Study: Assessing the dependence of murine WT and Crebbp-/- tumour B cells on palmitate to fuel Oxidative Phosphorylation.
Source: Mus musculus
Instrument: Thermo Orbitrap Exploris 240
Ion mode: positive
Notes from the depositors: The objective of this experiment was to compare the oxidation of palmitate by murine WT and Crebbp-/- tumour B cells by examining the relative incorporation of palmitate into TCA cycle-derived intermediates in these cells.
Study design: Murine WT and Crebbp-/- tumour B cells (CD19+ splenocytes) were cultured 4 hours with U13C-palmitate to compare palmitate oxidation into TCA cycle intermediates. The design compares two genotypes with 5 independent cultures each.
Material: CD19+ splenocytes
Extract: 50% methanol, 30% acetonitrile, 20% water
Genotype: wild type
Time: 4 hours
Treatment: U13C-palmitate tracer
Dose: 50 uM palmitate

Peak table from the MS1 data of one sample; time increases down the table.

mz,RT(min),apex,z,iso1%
613.182,2.59,5.4e4,-,-
295.227,2.59,5.2e4,-,-
392.207,2.59,5.1e4,-,-
226.180,2.61,9.2e5,-,-
707.428,2.61,8.8e5,1,34
518.322,2.61,8.1e5,1,28
372.311,2.61,7.8e5,-,-
168.123,2.61,6.1e5,-,-
546.354,2.61,6.0e5,1,34
735.459,2.61,5.5e5,1,55
416.396,2.61,5.3e5,-,-
454.293,2.61,5.0e5,-,-
544.340,2.61,4.5e5,-,-
365.207,2.61,4.5e5,-,-
438.298,2.61,3.8e5,-,-
480.345,2.61,3.5e5,-,-
466.330,2.61,3.2e5,-,-
508.377,2.61,3.1e5,-,-
520.341,2.61,3.1e5,-,-
251.139,2.61,2.9e5,-,-
240.171,2.61,2.8e5,-,-
110.060,2.61,2.7e5,-,-
88.076,2.61,2.3e5,-,-
684.203,2.61,2.2e5,1,55
538.387,2.61,2.2e5,-,-
394.353,2.61,2.0e5,-,-
230.175,2.61,1.7e5,-,-
288.144,2.61,1.6e5,-,-
111.055,2.61,1.3e5,-,-
162.128,2.61,1.2e5,-,-
213.149,2.61,1.2e5,-,-
286.201,2.61,1.2e5,-,-
570.356,2.61,1.2e5,-,-
197.117,2.61,1.2e5,-,-
272.113,2.61,1.1e5,-,-
82.053,2.61,9.1e4,-,-
185.117,2.61,8.6e4,-,-
420.332,2.61,8.4e4,-,-
513.394,2.61,8.1e4,-,-
314.269,2.61,7.4e4,-,-
286.238,2.61,7.2e4,-,-
211.133,2.61,7.1e4,-,-
308.197,2.61,7.0e4,-,-
354.191,2.61,6.8e4,-,-
300.253,2.61,6.3e4,-,-
492.187,2.61,5.6e4,-,-
226.994,2.61,5.3e4,-,-
206.139,2.62,9.7e5,-,-
262.144,2.62,9.5e5,-,-
231.170,2.62,8.9e5,-,-
202.180,2.62,8.5e5,-,-
380.174,2.62,8.1e5,-,-
394.190,2.62,7.8e5,-,-
265.166,2.62,5.4e5,-,-
343.296,2.62,5.2e5,-,-
214.253,2.62,4.8e5,-,-
210.079,2.62,4.8e5,-,-
232.118,2.62,4.6e5,-,-
261.121,2.62,4.0e5,-,-
324.144,2.62,3.8e5,-,-
157.097,2.62,3.7e5,-,-
175.108,2.62,3.6e5,-,-
309.181,2.62,3.6e5,-,-
237.123,2.62,3.2e5,-,-
170.118,2.62,3.1e5,-,-
316.285,2.62,3.0e5,-,-
134.081,2.62,3.0e5,-,-
183.102,2.62,3.0e5,-,-
170.092,2.62,3.0e5,-,-
126.091,2.62,2.8e5,-,-
201.112,2.62,2.8e5,-,-
189.123,2.62,2.8e5,-,-
229.155,2.62,2.8e5,-,-
225.123,2.62,2.7e5,-,-
288.217,2.62,2.7e5,-,-
392.192,2.62,2.6e5,-,-
161.092,2.62,2.6e5,-,-
198.112,2.62,2.6e5,-,-
202.107,2.62,2.4e5,-,-
210.113,2.62,2.2e5,-,-
311.197,2.62,2.2e5,-,-
272.186,2.62,2.1e5,-,-
242.139,2.62,2.1e5,-,-
215.139,2.62,2.1e5,-,-
244.118,2.62,2.0e5,-,-
244.133,2.62,2.0e5,-,-
112.076,2.62,1.9e5,-,-
212.164,2.62,1.9e5,-,-
226.107,2.62,1.9e5,-,-
340.357,2.62,1.9e5,-,-
342.202,2.62,1.9e5,-,-
295.165,2.62,1.9e5,-,-
246.134,2.62,1.8e5,-,-
227.139,2.62,1.8e5,-,-
180.102,2.62,1.7e5,-,-
284.295,2.62,1.7e5,-,-
318.155,2.62,1.6e5,-,-
224.092,2.62,1.6e5,-,-
224.128,2.62,1.6e5,-,-
399.213,2.62,1.5e5,-,-
196.097,2.62,1.5e5,-,-
199.133,2.62,1.5e5,-,-
142.086,2.62,1.4e5,-,-
89.071,2.62,1.4e5,-,-
166.086,2.62,1.4e5,-,-
258.170,2.62,1.4e5,-,-
209.128,2.62,1.4e5,-,-
240.123,2.62,1.4e5,-,-
574.318,2.62,1.3e5,-,-
216.159,2.62,1.3e5,-,-
167.118,2.62,1.2e5,-,-
353.207,2.62,1.2e5,-,-
299.160,2.62,1.2e5,-,-
200.128,2.62,1.2e5,-,-
185.092,2.62,1.2e5,-,-
167.093,2.62,1.1e5,-,-
300.144,2.62,1.1e5,-,-
214.107,2.62,1.1e5,-,-
268.154,2.62,1.1e5,-,-
294.134,2.62,1.1e5,-,-
195.113,2.62,1.0e5,-,-
181.122,2.62,9.9e4,-,-
186.112,2.62,9.9e4,-,-
182.118,2.62,9.2e4,-,-
211.108,2.62,9.0e4,-,-
216.123,2.62,8.9e4,-,-
184.097,2.62,8.3e4,-,-
331.186,2.62,8.2e4,-,-
97.040,2.62,8.0e4,-,-
283.165,2.62,7.9e4,-,-
125.071,2.62,7.9e4,-,-
156.102,2.62,7.9e4,-,-
330.264,2.62,6.2e4,-,-
304.175,2.62,6.1e4,-,-
188.092,2.64,9.1e5,-,-
119.090,2.64,5.5e5,-,-
298.347,2.64,4.9e5,-,-
312.239,2.64,3.7e5,-,-
113.071,2.64,3.2e5,-,-
86.060,2.64,3.0e5,-,-
173.092,2.64,2.4e5,-,-
360.363,2.64,1.4e5,-,-
168.066,2.64,1.4e5,-,-
198.124,2.64,1.4e5,-,-
422.185,2.64,1.1e5,-,-
169.097,2.64,1.0e5,-,-
181.097,2.64,6.6e4,-,-
315.301,2.65,2.9e5,-,-
212.087,2.65,1.6e5,-,-
290.123,2.65,1.3e5,-,-
229.061,2.65,1.0e5,-,-
246.170,2.67,1.0e6,1,13
505.222,2.67,1.2e5,-,-
215.094,2.67,1.0e5,-,-
213.101,2.67,8.9e4,-,-
440.149,2.67,5.9e4,-,-
406.203,2.67,5.1e4,-,-
138.066,2.67,5.0e4,-,-
222.112,2.68,1.6e5,-,-
261.160,2.68,8.6e4,-,-
280.121,2.70,2.7e5,-,-
152.071,2.70,1.4e5,-,-
430.389,2.70,1.3e5,1,30
270.316,2.70,9.7e4,-,-
194.085,2.71,8.2e5,-,-
150.113,2.71,8.5e4,-,-
146.980,2.73,4.9e4,-,-
323.175,2.74,5.4e4,-,-
236.073,2.76,1.7e5,1,24
461.139,2.76,6.5e4,-,-
100.078,2.76,5.2e4,-,-
446.169,2.78,1.3e5,-,-
256.059,2.79,7.1e4,-,-
212.033,2.79,6.3e4,-,-
98.071,2.81,1.0e6,-,-
103.087,2.81,8.2e5,-,-
550.709,2.81,8.8e4,-,-
87.055,2.81,6.5e4,-,-
166.975,2.81,5.5e4,-,-
279.159,2.82,7.8e4,-,-
445.667,2.82,5.7e4,-,-
445.165,2.84,9.2e5,-,-
339.621,2.84,2.2e5,2,27
656.253,2.84,2.0e5,1,36
212.088,2.85,2.6e5,-,-
402.358,2.85,1.1e5,1,25
237.185,2.87,5.6e4,-,-
212.108,2.87,4.7e4,-,-
216.066,2.88,6.5e4,-,-
447.161,2.90,7.5e4,-,-
96.064,2.90,7.0e4,-,-
212.082,2.90,5.3e4,-,-
194.085,2.91,8.2e5,-,-
236.168,2.91,1.9e5,-,-
419.316,2.91,6.8e4,-,-
283.263,2.91,4.8e4,-,-
458.670,2.91,4.7e4,-,-
180.065,2.93,1.6e5,-,-
182.072,2.93,1.1e5,-,-
267.195,2.93,5.3e4,-,-
242.100,2.95,2.1e5,-,-
453.188,2.96,8.0e4,-,-
194.085,2.98,7.6e5,-,-
250.051,2.98,4.1e5,-,-
85.076,3.02,2.3e5,-,-
150.113,3.02,1.2e5,-,-
152.047,3.04,5.5e4,-,-
299.258,3.04,5.0e4,-,-
434.039,3.06,8.4e4,-,-
97.040,3.07,6.9e4,-,-
468.390,3.07,5.7e4,-,-
162.076,3.10,7.3e4,-,-
178.123,3.12,4.2e5,-,-
506.203,3.12,1.4e5,1,30
269.101,3.12,1.1e5,-,-
461.182,3.12,7.4e4,-,-
245.096,3.12,7.3e4,-,-
182.190,3.12,4.8e4,-,-
194.084,3.13,7.3e5,-,-
118.086,3.13,5.4e5,-,-
276.181,3.13,3.5e5,1,14
212.089,3.13,3.0e5,-,-
211.997,3.13,7.1e4,-,-
372.078,3.13,6.7e4,-,-
634.172,3.13,6.6e4,-,-
212.099,3.15,5.5e5,-,-
85.076,3.17,3.5e5,-,-
186.124,3.17,3.2e5,-,-
103.087,3.17,2.9e5,-,-
282.201,3.17,2.1e5,-,-
401.102,3.17,1.5e5,-,-
526.432,3.17,6.2e4,-,-
194.085,3.18,7.8e5,-,-
118.086,3.18,5.2e5,1,7
189.123,3.18,1.1e5,-,-
612.191,3.18,8.4e4,-,-
423.084,3.18,7.8e4,-,-
179.126,3.18,6.1e4,-,-
316.069,3.20,8.1e4,-,-
425.362,3.20,7.6e4,-,-
157.170,3.21,1.1e5,-,-
98.071,3.23,8.5e5,-,-
124.087,3.23,3.8e5,-,-
101.071,3.23,2.5e5,-,-
128.082,3.23,1.5e5,-,-
126.103,3.23,1.2e5,-,-
87.055,3.23,7.9e4,-,-
199.169,3.27,6.3e4,-,-
215.094,3.29,1.5e5,-,-
213.101,3.31,9.7e4,-,-
212.107,3.31,6.0e4,-,-
136.062,3.32,3.2e5,-,-
416.028,3.35,6.7e4,-,-
210.134,3.37,8.8e4,-,-
212.139,3.40,4.8e4,-,-
215.094,3.41,1.2e5,-,-
329.005,3.41,8.6e4,-,-
194.118,3.45,8.5e5,-,-
212.082,3.46,7.0e4,-,-
114.066,3.48,3.3e5,-,-
175.108,3.48,9.0e4,-,-
112.087,3.49,1.0e6,-,-
194.085,3.49,8.2e5,-,-
95.061,3.49,7.3e5,-,-
98.071,3.49,5.7e5,-,-
405.199,3.49,2.7e5,-,-
124.087,3.49,2.2e5,-,-
101.071,3.49,2.2e5,-,-
325.154,3.49,6.3e4,-,-
540.447,3.49,4.9e4,-,-
118.086,3.51,4.7e5,-,-
220.145,3.51,1.8e5,-,-
221.149,3.51,6.6e4,-,-
193.095,3.51,6.2e4,-,-
218.139,3.52,7.9e5,-,-
219.142,3.52,3.2e5,-,-
394.046,3.52,7.7e4,-,-
627.116,3.52,6.7e4,-,-
645.127,3.52,5.8e4,-,-
212.103,3.54,2.0e5,-,-
85.076,3.56,2.7e5,-,-
103.087,3.56,2.5e5,-,-
166.072,3.56,1.2e5,-,-
213.101,3.56,9.5e4,-,-
100.078,3.57,5.5e4,-,-
229.155,3.60,1.4e5,-,-
95.061,3.62,7.1e5,-,-
189.073,3.62,2.2e5,-,-
101.071,3.62,2.1e5,-,-
140.082,3.62,7.6e4,-,-
445.666,3.62,6.2e4,-,-
548.297,3.63,8.3e4,-,-
145.061,3.63,6.0e4,-,-
149.060,3.65,7.8e4,-,-
120.081,3.66,5.5e5,1,10
118.086,3.66,5.0e5,-,-
172.072,3.66,1.7e5,-,-
383.160,3.66,1.4e5,-,-
377.174,3.66,1.3e5,1,24
339.170,3.66,1.3e5,-,-
242.158,3.66,5.6e4,-,-
404.185,3.68,1.9e5,1,21
194.118,3.73,8.8e5,-,-
133.079,3.76,4.9e4,-,-
212.098,3.77,6.2e5,-,-
319.055,3.77,8.5e4,-,-
530.143,3.77,4.8e4,-,-
239.098,3.79,6.0e4,-,-
194.084,3.82,7.4e5,-,-
298.115,3.82,7.8e4,-,-
100.078,3.82,5.7e4,-,-
212.052,3.82,5.3e4,-,-
276.181,3.82,4.8e4,-,-
95.061,3.84,7.3e5,-,-
103.087,3.84,6.6e5,-,-
98.071,3.84,5.9e5,-,-
124.087,3.84,3.4e5,-,-
251.201,3.84,5.9e4,-,-
100.074,3.84,5.0e4,-,-
253.264,3.87,7.6e4,-,-
149.023,3.87,5.9e4,-,-
362.086,3.90,1.9e5,1,16
188.128,3.90,5.4e4,-,-
194.085,3.91,8.6e5,-,-
103.087,3.91,7.2e5,-,-
98.071,3.91,3.6e5,-,-
212.088,3.91,2.6e5,-,-
101.071,3.91,2.3e5,-,-
239.098,3.91,1.4e5,-,-
458.670,3.91,9.5e4,-,-
573.174,3.93,2.1e5,1,25
452.395,3.94,5.3e4,-,-
267.232,3.94,4.8e4,-,-
137.046,3.96,9.8e4,-,-
187.071,3.96,7.0e4,-,-
213.185,3.96,6.5e4,-,-
353.126,3.96,6.0e4,-,-
401.195,3.96,5.0e4,-,-
124.087,3.97,4.8e5,-,-
683.264,3.97,2.5e5,-,-
453.193,3.97,1.0e5,-,-
600.185,3.97,9.4e4,-,-
488.150,3.97,5.4e4,-,-
277.062,3.99,3.6e5,1,11
577.720,3.99,7.8e4,-,-
591.225,3.99,7.5e4,-,-
494.158,3.99,6.3e4,-,-
450.214,3.99,5.2e4,-,-
538.119,3.99,4.7e4,-,-
85.076,4.01,8.1e5,-,-
103.087,4.01,6.3e5,-,-
366.181,4.01,1.1e5,-,-
661.282,4.01,8.7e4,-,-
211.169,4.01,6.9e4,-,-
409.212,4.02,7.7e5,1,18
432.183,4.02,1.7e5,-,-
473.180,4.02,1.3e5,-,-
283.070,4.02,1.2e5,-,-
474.172,4.02,6.4e4,-,-
472.677,4.02,5.2e4,-,-
312.159,4.02,5.2e4,-,-
428.206,4.02,5.1e4,-,-
647.311,4.02,5.0e4,-,-
212.112,4.02,4.8e4,-,-
499.187,4.04,5.9e5,1,18
710.275,4.04,4.0e5,1,32
358.164,4.04,5.0e4,-,-
688.293,4.05,2.6e5,1,32
715.304,4.05,2.0e5,1,31
240.106,4.05,2.0e5,-,-
737.286,4.05,1.7e5,1,39
472.176,4.07,7.3e5,-,-
263.084,4.07,1.0e5,-,-
212.098,4.08,6.5e5,-,-
684.267,4.08,7.4e4,-,-
144.102,4.08,6.3e4,-,-
515.161,4.08,5.5e4,-,-
194.085,4.10,9.1e5,-,-
118.086,4.10,4.4e5,-,-
371.204,4.10,8.3e4,-,-
511.108,4.10,6.4e4,-,-
200.128,4.10,5.2e4,-,-
466.197,4.10,4.9e4,-,-
696.769,4.10,4.8e4,-,-
417.198,4.11,1.7e5,-,-
215.158,4.11,6.1e4,-,-
338.342,4.11,5.1e4,-,-
228.098,4.11,4.8e4,-,-
186.124,4.13,3.7e5,-,-
370.201,4.14,4.7e5,-,-
112.051,4.14,1.1e5,-,-
130.050,4.16,7.2e4,-,-
212.137,4.16,5.3e4,-,-
100.078,4.16,5.0e4,-,-
262.165,4.18,1.5e5,-,-
200.237,4.18,5.1e4,-,-
95.061,4.19,8.3e5,-,-
212.106,4.19,6.0e4,-,-
204.116,4.21,8.3e4,-,-
76.076,4.21,6.7e4,-,-
